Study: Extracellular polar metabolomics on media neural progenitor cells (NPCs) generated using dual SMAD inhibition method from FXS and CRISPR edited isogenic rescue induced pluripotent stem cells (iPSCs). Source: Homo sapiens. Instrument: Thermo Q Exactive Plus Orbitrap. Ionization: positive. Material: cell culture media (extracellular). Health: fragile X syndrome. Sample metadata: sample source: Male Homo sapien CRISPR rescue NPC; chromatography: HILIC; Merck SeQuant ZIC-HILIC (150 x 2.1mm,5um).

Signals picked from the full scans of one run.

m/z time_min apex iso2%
342.175 2.77 1.0e5 -
500.379 2.77 1.0e5 -
193.097 2.77 8.9e4 -
263.081 2.77 8.8e4 -
405.199 2.77 8.4e4 -
674.343 2.77 6.0e4 -
372.186 2.77 4.8e4 -
154.053 2.79 1.1e5 -
745.360 2.79 7.0e4 -
100.076 2.81 3.4e5 -
89.060 2.81 1.9e5 -
356.191 2.81 1.8e5 -
451.193 2.81 1.2e5 -
555.352 2.81 9.3e4 -
401.261 2.81 8.8e4 -
503.311 2.81 7.0e4 -
386.238 2.84 4.6e5 -
430.264 2.84 3.7e5 -
474.290 2.84 3.2e5 -
326.180 2.84 2.5e5 -
402.233 2.84 2.4e5 -
349.125 2.84 2.1e5 -
481.204 2.84 2.1e5 -
414.232 2.84 2.0e5 -
87.044 2.84 1.9e5 -
175.096 2.84 1.7e5 -
569.256 2.84 1.7e5 -
319.115 2.84 1.7e5 -
444.243 2.84 1.6e5 -
407.167 2.84 1.5e5 -
312.165 2.84 1.5e5 -
371.227 2.84 1.2e5 -
474.254 2.84 1.1e5 -
578.338 2.84 1.1e5 -
498.239 2.84 1.1e5 -
303.141 2.84 1.1e5 -
263.148 2.84 9.4e4 -
539.246 2.84 9.3e4 -
583.272 2.84 9.2e4 -
206.139 2.84 8.8e4 -
167.118 2.84 8.7e4 -
177.112 2.84 8.1e4 -
519.320 2.84 7.9e4 -
435.163 2.84 7.8e4 -
828.514 2.84 7.8e4 -
275.110 2.84 7.4e4 -
170.096 2.84 7.2e4 -
627.298 2.84 7.0e4 -
324.237 2.84 7.0e4 -
168.123 2.84 5.9e4 -
504.301 2.86 4.4e5 -
175.086 2.86 1.1e5 -
430.228 2.86 9.9e4 -
150.112 2.86 7.7e4 -
189.113 2.86 5.6e4 -
94.065 2.89 6.8e4 -
139.106 2.89 6.4e4 -
206.067 2.89 5.6e4 -
367.268 2.89 5.1e4 -
298.185 2.91 4.5e5 -
284.170 2.91 4.1e5 -
221.016 2.91 2.5e5 -
254.159 2.91 2.4e5 -
314.180 2.91 2.4e5 -
296.043 2.91 2.2e5 -
298.041 2.91 1.6e5 -
171.185 2.91 1.5e5 -
178.114 2.91 1.4e5 -
556.405 2.91 1.3e5 -
384.222 2.91 1.3e5 -
335.130 2.91 8.2e4 -
558.420 2.91 7.1e4 -
437.178 2.93 2.1e5 -
363.141 2.93 1.5e5 -
341.060 2.93 1.2e5 -
356.227 2.93 1.1e5 -
342.045 2.93 9.4e4 -
383.217 2.93 7.5e4 -
347.110 2.93 7.0e4 -
446.259 2.96 1.8e5 -
490.285 2.96 1.8e5 -
133.086 2.96 1.6e5 -
386.201 2.96 1.5e5 -
282.154 2.96 1.4e5 -
442.337 2.96 9.5e4 -
481.261 2.96 8.2e4 -
298.149 2.96 7.9e4 -
268.139 2.96 7.9e4 -
116.053 2.96 7.6e4 -
251.185 2.96 7.4e4 -
384.295 2.96 7.4e4 -
331.209 2.96 6.5e4 -
231.084 2.96 6.4e4 -
115.076 2.96 5.8e4 -
358.206 2.98 2.5e5 -
673.340 2.98 1.9e5 -
440.321 2.98 1.5e5 -
382.279 2.98 1.5e5 -
312.201 2.98 1.3e5 -
761.392 2.98 1.1e5 -
301.205 2.98 8.5e4 -
196.126 2.98 8.0e4 -
250.987 2.98 7.8e4 -
259.115 2.98 7.3e4 -
180.088 2.98 5.5e4 -
365.156 3.01 4.3e5 -
498.363 3.01 1.3e5 -
278.083 3.01 7.6e4 -
173.092 3.01 7.6e4 -
255.243 3.01 6.2e4 -
200.237 3.01 6.2e4 -
223.015 3.03 9.9e4 -
162.076 3.03 7.0e4 -
181.108 3.03 6.6e4 -
131.081 3.05 7.6e4 -
453.209 3.08 4.2e5 -
497.235 3.08 3.9e5 -
629.314 3.08 2.4e5 -
219.122 3.08 1.6e5 -
150.128 3.08 1.6e5 -
297.137 3.08 1.5e5 -
333.151 3.08 1.4e5 -
256.013 3.08 1.1e5 -
622.363 3.08 1.0e5 -
467.188 3.08 1.0e5 -
313.175 3.08 7.1e4 -
391.136 3.08 6.9e4 -
101.060 3.08 6.8e4 -
828.514 3.08 5.8e4 -
321.130 3.10 4.1e5 -
541.261 3.10 3.3e5 -
335.110 3.10 1.4e5 -
275.089 3.10 1.4e5 -
340.196 3.10 1.2e5 -
118.091 3.10 9.3e4 -
119.085 3.10 8.8e4 -
428.275 3.10 8.2e4 -
182.084 3.10 8.1e4 -
280.175 3.10 8.1e4 -
343.215 3.10 7.6e4 -
177.999 3.10 6.7e4 -
141.121 3.10 5.4e4 -
156.077 3.10 5.3e4 -
399.026 3.13 1.3e5 -
495.220 3.13 1.2e5 -
170.096 3.13 7.5e4 -
127.039 3.13 5.5e4 -
123.070 3.15 1.6e5 -
123.011 3.15 1.1e5 -
178.072 3.15 9.3e4 -
189.113 3.15 7.5e4 -
753.082 3.15 6.0e4 -
393.151 3.17 2.3e5 -
79.042 3.17 1.8e5 -
164.082 3.17 1.6e5 -
454.212 3.17 1.1e5 -
222.116 3.17 8.9e4 -
161.096 3.17 8.2e4 -
215.102 3.17 8.0e4 -
324.237 3.17 7.8e4 -
406.167 3.17 7.1e4 -
198.123 3.17 6.8e4 -
171.138 3.17 5.3e4 -
119.060 3.20 3.2e5 -
96.045 3.20 2.9e5 -
190.050 3.20 1.4e5 -
297.154 3.20 1.3e5 -
319.136 3.20 1.2e5 -
405.322 3.20 1.1e5 -
301.205 3.20 9.0e4 -
194.129 3.20 7.8e4 -
257.149 3.20 6.4e4 -
220.108 3.22 9.1e4 -
225.123 3.22 6.0e4 -
131.085 3.24 2.7e5 -
178.114 3.24 2.5e5 -
241.203 3.24 1.0e5 -
261.120 3.24 7.2e4 -
147.055 3.24 6.5e4 -
106.053 3.24 6.5e4 -
269.100 3.24 6.0e4 -
585.287 3.27 3.1e5 -
123.046 3.27 1.3e5 -
630.317 3.27 7.0e4 -
178.107 3.27 7.0e4 -
97.040 3.29 1.9e5 -
717.366 3.29 1.4e5 -
229.118 3.29 1.4e5 -
102.055 3.29 1.3e5 -
423.162 3.29 1.2e5 -
173.092 3.29 1.0e5 -
542.265 3.29 9.6e4 -
85.011 3.29 8.6e4 -
223.107 3.29 7.5e4 -
130.050 3.29 7.5e4 -
200.058 3.29 5.1e4 -
119.049 3.32 2.6e5 -
305.099 3.32 1.8e5 -
341.127 3.32 1.5e5 -
252.144 3.32 9.9e4 -
140.070 3.32 9.7e4 -
805.417 3.32 9.7e4 -
150.102 3.32 8.9e4 -
139.098 3.32 8.7e4 -
383.217 3.32 7.6e4 -
120.081 3.32 7.5e4 -
188.128 3.32 6.8e4 -
409.183 3.34 4.3e5 -
150.077 3.34 2.8e5 -
179.119 3.34 1.6e5 -
289.125 3.34 1.4e5 -
393.209 3.34 1.0e5 -
240.143 3.34 1.0e5 -
119.085 3.34 9.3e4 -
430.228 3.34 8.8e4 -
309.227 3.34 8.4e4 -
142.105 3.34 6.5e4 -
160.075 3.36 1.3e5 -
170.117 3.36 1.1e5 -
200.092 3.36 8.1e4 -
210.123 3.36 6.7e4 -
196.133 3.39 1.6e5 -
263.096 3.39 1.5e5 -
291.084 3.39 1.4e5 -
216.123 3.39 7.4e4 -
231.084 3.39 6.4e4 -
163.112 3.39 6.0e4 -
511.214 3.41 6.3e4 -
178.129 3.44 2.5e5 -
126.077 3.44 1.0e5 -
261.087 3.44 7.6e4 -
206.067 3.46 1.1e5 -
410.186 3.46 9.1e4 -
140.070 3.46 8.6e4 -
158.117 3.46 8.1e4 -
119.085 3.46 6.0e4 -
149.071 3.48 3.6e5 -
253.128 3.48 2.0e5 -
270.154 3.48 1.0e5 -
177.139 3.48 1.0e5 -
182.084 3.48 8.3e4 -
298.149 3.48 7.6e4 -
251.185 3.48 7.1e4 -
119.118 3.48 7.1e4 -
428.248 3.48 6.3e4 -
159.076 3.51 1.2e5 -
202.107 3.51 7.3e4 -
248.170 3.51 6.9e4 -
161.096 3.51 6.0e4 -
210.079 3.53 2.8e5 -
279.159 3.53 1.3e5 -
178.115 3.56 2.7e5 -
130.050 3.56 7.3e4 -
162.077 3.56 6.6e4 -
179.119 3.58 1.5e5 -
182.165 3.58 1.2e5 -
406.167 3.58 7.4e4 -
324.238 3.58 7.1e4 -
331.209 3.58 6.9e4 -
146.117 3.58 5.5e4 -
106.086 3.60 3.7e5 -
305.157 3.60 2.6e5 -
296.170 3.60 1.1e5 -
114.128 3.60 9.6e4 -
312.201 3.60 9.0e4 -
339.373 3.60 8.4e4 -
210.134 3.60 7.5e4 -
191.092 3.60 6.9e4 -
108.081 3.60 5.5e4 -
134.081 3.63 4.2e5 -
277.104 3.63 3.4e5 -
178.116 3.63 2.0e5 -
196.126 3.63 8.9e4 -
268.139 3.63 8.8e4 -
182.092 3.63 7.8e4 -
268.175 3.63 7.6e4 -
152.057 3.63 7.0e4 -
138.091 3.63 6.4e4 -
178.133 3.65 2.1e5 -
188.092 3.65 1.4e5 -
275.110 3.65 1.1e5 -
222.112 3.65 1.0e5 -
454.212 3.65 1.0e5 -
365.206 3.65 1.0e5 -
92.058 3.65 8.6e4 -
261.073 3.65 8.4e4 -
206.117 3.65 6.3e4 -
170.058 3.68 2.1e5 -
87.056 3.68 1.0e5 -
498.238 3.68 9.4e4 -
213.159 3.68 8.5e4 -
134.071 3.68 7.8e4 -
118.065 3.70 1.9e5 -
94.065 3.70 1.4e5 -
255.155 3.70 1.2e5 -
89.071 3.70 1.1e5 -
368.424 3.70 1.1e5 -
132.065 3.70 1.1e5 -
108.045 3.70 9.7e4 -
200.237 3.70 9.7e4 -
213.094 3.70 5.9e4 -
193.097 3.72 2.8e5 -
349.182 3.72 1.8e5 -
131.162 3.72 1.4e5 -
138.055 3.72 1.3e5 -
305.085 3.72 1.2e5 -
335.130 3.72 1.1e5 -
116.143 3.72 1.1e5 -
247.057 3.72 1.0e5 -
210.112 3.72 9.0e4 -
158.173 3.72 8.8e4 -
203.139 3.72 7.3e4 -
163.112 3.72 7.0e4 -
277.061 3.75 4.8e5 -
271.074 3.75 3.9e5 -
149.023 3.75 2.9e5 -
217.104 3.75 1.7e5 -
106.065 3.75 1.6e5 -
233.078 3.75 1.5e5 -
379.136 3.75 1.2e5 -
100.022 3.75 9.8e4 -
259.115 3.75 9.7e4 -
120.091 3.75 8.7e4 -
170.070 3.77 3.6e5 -
170.104 3.77 1.9e5 -
170.099 3.77 1.8e5 -
170.060 3.77 1.7e5 -
196.077 3.77 1.2e5 -
179.081 3.77 1.0e5 -
115.050 3.77 9.2e4 -
160.901 3.77 8.0e4 -
167.101 3.77 7.8e4 -
161.128 3.77 7.3e4 -
284.330 3.77 6.5e4 -
281.116 3.77 6.1e4 -
137.046 3.79 3.5e5 -
261.130 3.79 2.4e5 -
158.096 3.79 2.2e5 -
274.054 3.79 1.4e5 -
122.060 3.79 1.1e5 -
207.123 3.79 9.3e4 -
240.108 3.79 9.0e4 -
156.077 3.79 8.2e4 -
116.090 3.79 7.1e4 -
164.118 3.79 7.0e4 -
113.071 3.82 4.8e5 -
124.039 3.82 1.8e5 -
178.116 3.82 1.6e5 -
405.199 3.82 8.8e4 -
140.070 3.82 8.8e4 -
194.128 3.82 8.4e4 -
198.149 3.82 8.3e4 -
203.121 3.82 8.2e4 -
550.628 3.82 8.1e4 -
177.095 3.82 8.0e4 -
74.098 3.82 7.7e4 -
126.091 3.82 7.4e4 -
249.144 3.82 6.8e4 -
331.209 3.82 6.0e4 -
215.157 3.82 5.8e4 -
219.079 3.84 1.1e5 -
174.112 3.84 1.0e5 -
186.076 3.84 8.4e4 -
234.133 3.84 8.0e4 -
200.092 3.84 7.8e4 -
72.045 3.87 8.6e4 -
377.145 3.89 1.5e5 -
182.048 3.89 9.2e4 -
223.107 3.89 6.9e4 -
147.055 3.89 6.6e4 -
151.061 3.94 1.7e5 -
230.247 3.94 9.7e4 -
223.165 3.94 6.7e4 -
180.088 3.96 1.3e5 -
140.070 3.96 1.0e5 -
481.204 3.96 8.6e4 -
142.105 3.96 8.4e4 -
138.091 3.96 7.5e4 -
805.417 3.96 6.7e4 -
312.130 3.99 1.3e5 -
170.096 3.99 9.3e4 -
99.056 4.01 2.1e5 -
365.206 4.01 1.0e5 -
119.086 4.01 1.0e5 -
156.065 4.01 5.5e4 -
342.175 4.01 5.1e4 -
199.107 4.03 1.6e5 -
118.082 4.03 1.1e5 -
231.084 4.03 9.9e4 -
127.050 4.03 9.3e4 -
182.081 4.03 8.6e4 -
400.243 4.03 7.2e4 -
257.149 4.03 7.2e4 -
284.178 4.03 6.4e4 -
245.149 4.03 6.3e4 -
232.154 4.06 3.8e5 -
128.953 4.06 2.0e5 -
130.097 4.06 7.5e4 -
96.064 4.06 7.1e4 -
355.368 4.06 6.0e4 -
